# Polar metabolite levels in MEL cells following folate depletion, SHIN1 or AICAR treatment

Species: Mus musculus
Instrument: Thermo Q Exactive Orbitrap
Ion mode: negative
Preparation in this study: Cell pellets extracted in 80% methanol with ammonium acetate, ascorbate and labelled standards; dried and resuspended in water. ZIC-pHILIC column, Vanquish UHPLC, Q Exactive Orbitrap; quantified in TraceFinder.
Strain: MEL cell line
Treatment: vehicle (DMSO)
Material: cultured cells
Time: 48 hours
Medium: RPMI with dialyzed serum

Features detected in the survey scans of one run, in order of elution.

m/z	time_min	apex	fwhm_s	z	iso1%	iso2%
325.041	8.13	1.3e5	11	-	-	-
135.022	8.13	1.3e5	9	-	-	-
399.937	8.17	7.7e5	14	-	-	-
171.041	8.17	6.3e5	11	-	-	-
334.046	8.17	6.2e5	14	-	-	-
100.988	8.17	3.5e5	16	-	-	-
238.007	8.17	3.3e5	11	-	-	-
428.979	8.17	3.2e5	11	-	-	-
174.988	8.17	2.9e5	14	-	-	-
118.998	8.17	2.9e5	18	-	-	-
161.026	8.17	2.8e5	9	-	-	-
83.014	8.17	2.1e5	18	-	-	-
188.020	8.17	2.1e5	16	-	-	-
132.030	8.17	1.9e5	14	-	-	-
353.035	8.17	1.8e5	11	-	-	-
507.007	8.17	1.7e5	11	1	11	-
258.025	8.17	1.1e5	14	-	-	-
166.054	8.21	8.2e5	53	-	-	-
331.028	8.21	6.8e5	11	-	-	-
345.074	8.21	5.3e5	7	-	-	-
164.038	8.21	3.6e5	9	-	-	-
260.041	8.21	3.4e5	14	-	-	-
172.948	8.21	3.2e5	14	-	-	-
327.056	8.21	2.4e5	14	-	-	-
357.030	8.21	1.9e5	11	-	-	-
114.019	8.21	1.8e5	25	-	-	-
249.025	8.25	4.1e5	21	-	-	-
299.061	8.28	6.8e5	11	-	-	-
101.005	8.32	7.7e5	9	-	-	-
321.044	8.32	6.6e5	9	-	-	-
207.050	8.36	7.0e5	9	-	-	-
91.720	8.43	5.5e5	16	-	-	-
297.046	8.51	7.9e5	7	-	-	-
116.983	8.55	4.1e5	18	-	-	-
158.993	8.59	8.5e5	14	-	-	-
144.994	8.59	6.3e5	9	-	-	-
145.028	8.59	5.7e5	7	-	-	-
371.046	8.62	7.6e5	14	-	-	-
322.046	8.62	6.8e5	20	-	-	-
196.985	8.62	6.1e5	9	-	-	-
214.012	8.62	3.8e5	9	-	-	-
217.083	8.62	3.2e5	11	-	-	-
232.046	8.66	7.3e5	14	-	-	-
307.047	8.66	6.2e5	20	-	-	-
85.029	8.66	6.1e5	14	-	-	-
239.003	8.66	5.2e5	25	-	-	-
321.027	8.66	4.3e5	14	-	-	-
222.991	8.66	3.8e5	11	-	-	-
367.014	8.66	3.1e5	9	-	-	-
378.036	8.66	3.0e5	9	-	-	-
352.052	8.66	2.8e5	9	-	-	-
102.019	8.66	2.8e5	23	-	-	-
361.022	8.66	2.4e5	9	-	-	-
206.030	8.70	4.6e5	14	-	-	-
350.053	8.70	2.8e5	11	-	-	-
309.046	8.70	2.0e5	11	-	-	-
118.014	8.70	1.6e5	7	-	-	-
307.030	8.74	7.5e5	16	-	-	-
143.010	8.74	3.5e5	11	-	-	-
130.014	8.74	3.4e5	20	-	-	-
247.045	8.74	3.1e5	14	-	-	-
238.007	8.74	1.4e5	14	-	-	-
243.014	8.74	1.3e5	11	-	-	-
170.993	8.74	9.8e4	30	-	-	-
166.054	8.78	4.3e5	48	-	-	-
157.011	8.78	2.9e5	16	-	-	-
325.040	8.78	2.7e5	9	-	-	-
317.098	8.78	1.6e5	16	-	-	-
419.064	8.78	1.3e5	11	-	-	-
204.014	8.78	1.3e5	14	-	-	-
316.980	8.78	1.2e5	11	-	-	-
281.248	8.78	1.2e5	50	-	-	-
402.117	8.78	6.8e4	14	-	-	-
123.061	8.81	8.5e5	14	-	-	-
118.051	8.81	8.1e5	14	-	-	-
179.019	8.81	5.3e5	25	-	-	-
323.061	8.81	3.2e5	27	-	-	-
341.036	8.81	2.9e5	14	-	-	-
95.980	8.81	2.9e5	45	-	-	-
308.098	8.81	2.4e5	11	-	-	-
359.046	8.81	1.2e5	14	-	-	-
231.051	8.81	1.2e5	11	-	-	-
227.047	8.81	8.5e4	11	-	-	-
154.014	8.81	7.4e4	36	-	-	-
401.064	8.81	7.0e4	9	-	-	-
306.051	8.81	6.3e4	9	-	-	-
344.078	8.85	8.8e5	11	-	-	-
163.073	8.85	7.1e5	14	-	-	-
174.040	8.85	5.5e5	25	-	-	-
297.046	8.85	3.4e5	20	-	-	-
274.056	8.85	3.2e5	14	-	-	-
165.019	8.85	3.0e5	14	-	-	-
486.109	8.85	2.7e5	14	-	-	-
337.088	8.85	2.3e5	11	-	-	-
242.030	8.85	2.3e5	18	-	-	-
123.020	8.85	1.9e5	14	-	-	-
116.035	8.85	1.8e5	36	-	-	-
393.078	8.85	1.8e5	11	-	-	-
359.071	8.85	1.7e5	14	-	-	-
363.067	8.85	1.7e5	9	-	-	-
494.095	8.85	1.7e5	20	-	-	-
223.033	8.85	1.5e5	11	-	-	-
156.030	8.85	1.4e5	39	-	-	-
220.046	8.85	1.4e5	11	-	-	-
139.003	8.85	1.2e5	16	-	-	-
305.024	8.85	1.2e5	9	-	-	-
248.046	8.85	1.1e5	27	-	-	-
163.013	8.85	1.0e5	14	-	-	-
237.061	8.85	1.0e5	16	-	-	-
135.072	8.85	1.0e5	14	-	-	-
228.015	8.85	1.0e5	14	-	-	-
291.083	8.85	9.8e4	18	-	-	-
304.048	8.85	8.7e4	32	-	-	-
215.056	8.85	8.7e4	25	-	-	-
512.088	8.85	8.2e4	9	1	12	-
320.062	8.85	7.7e4	39	-	-	-
240.014	8.85	7.4e4	11	-	-	-
270.036	8.85	6.7e4	16	-	-	-
158.009	8.85	6.0e4	9	-	-	-
249.042	8.89	6.6e5	39	-	-	-
218.030	8.89	5.5e5	16	-	-	-
458.154	8.89	4.4e5	9	-	-	-
114.056	8.89	3.5e5	59	-	-	-
229.035	8.89	2.5e5	16	-	-	-
261.061	8.89	2.3e5	18	-	-	-
255.232	8.89	2.2e5	50	-	-	-
260.041	8.89	2.1e5	32	-	-	-
271.066	8.89	2.1e5	20	-	-	-
125.035	8.89	2.0e5	117	-	-	-
219.070	8.89	1.6e5	16	-	-	-
200.020	8.89	1.4e5	32	-	-	-
233.066	8.89	1.4e5	18	-	-	-
202.049	8.89	1.3e5	11	-	-	-
155.035	8.89	1.2e5	16	-	-	-
170.044	8.89	1.1e5	11	-	-	-
389.064	8.89	1.0e5	11	-	-	-
170.009	8.89	1.0e5	32	-	-	-
318.064	8.89	1.0e5	11	-	-	-
285.046	8.89	9.8e4	25	-	-	-
157.123	8.89	9.6e4	45	-	-	-
146.046	8.89	8.9e4	20	-	-	-
100.040	8.89	8.8e4	34	-	-	-
188.056	8.89	8.7e4	14	-	-	-
283.264	8.89	8.3e4	32	-	-	-
141.019	8.89	7.8e4	32	-	-	-
90.028	8.89	7.0e4	36	-	-	-
145.050	8.89	6.8e4	11	-	-	-
182.993	8.89	6.6e4	11	-	-	-
352.078	8.89	6.4e4	9	-	-	-
151.051	8.89	6.1e4	14	-	-	-
101.004	8.89	6.0e4	16	-	-	-
439.148	8.93	9.0e5	14	1	20	-
226.048	8.93	5.6e5	16	-	-	-
428.109	8.93	4.9e5	11	-	-	-
192.988	8.93	4.6e5	16	-	-	-
242.079	8.93	4.5e5	14	-	-	-
294.082	8.93	4.4e5	16	-	-	-
327.056	8.93	4.3e5	30	-	-	-
348.057	8.93	4.2e5	30	-	-	-
195.051	8.93	3.7e5	11	-	-	-
152.995	8.93	2.7e5	14	-	-	-
367.099	8.93	2.7e5	9	-	-	-
241.072	8.93	2.5e5	14	-	-	-
211.001	8.93	2.4e5	14	-	-	-
374.089	8.93	2.2e5	9	-	-	-
96.977	8.93	2.2e5	41	-	-	-
78.959	8.93	2.1e5	14	-	-	-
125.001	8.93	2.0e5	14	-	-	-
181.027	8.93	1.9e5	14	-	-	-
387.153	8.93	1.9e5	11	-	-	-
316.116	8.93	1.6e5	14	-	-	-
125.024	8.93	1.5e5	30	-	-	-
230.019	8.93	1.4e5	14	-	-	-
516.120	8.93	1.3e5	9	1	39	-
167.011	8.93	1.1e5	11	-	-	-
131.035	8.93	1.0e5	30	-	-	-
213.016	8.93	8.6e4	9	-	-	-
360.106	8.93	8.0e4	14	-	-	-
144.002	8.93	7.4e4	14	-	-	-
286.056	8.93	7.3e4	16	-	-	-
100.004	8.93	6.5e4	18	-	-	-
392.132	8.96	4.9e5	16	-	-	-
422.143	8.96	4.8e5	9	-	-	-
215.019	8.96	4.0e5	14	-	-	-
92.047	8.96	4.0e5	14	-	-	-
292.072	8.96	3.8e5	14	-	-	-
259.045	8.96	2.7e5	16	-	-	-
347.043	8.96	2.2e5	14	-	-	-
664.118	8.96	2.0e5	14	-	-	-
187.022	8.96	1.6e5	11	-	-	-
357.067	8.96	1.5e5	16	-	-	-
513.197	8.96	1.4e5	7	-	-	-
222.061	8.96	1.3e5	11	-	-	-
301.077	8.96	1.3e5	9	-	-	-
343.033	8.96	1.2e5	11	-	-	-
159.030	8.96	1.1e5	39	-	-	-
360.069	8.96	7.9e4	9	-	-	-
282.091	8.96	7.4e4	11	-	-	-
367.069	8.96	6.5e4	18	-	-	-
283.056	8.96	6.4e4	9	-	-	-
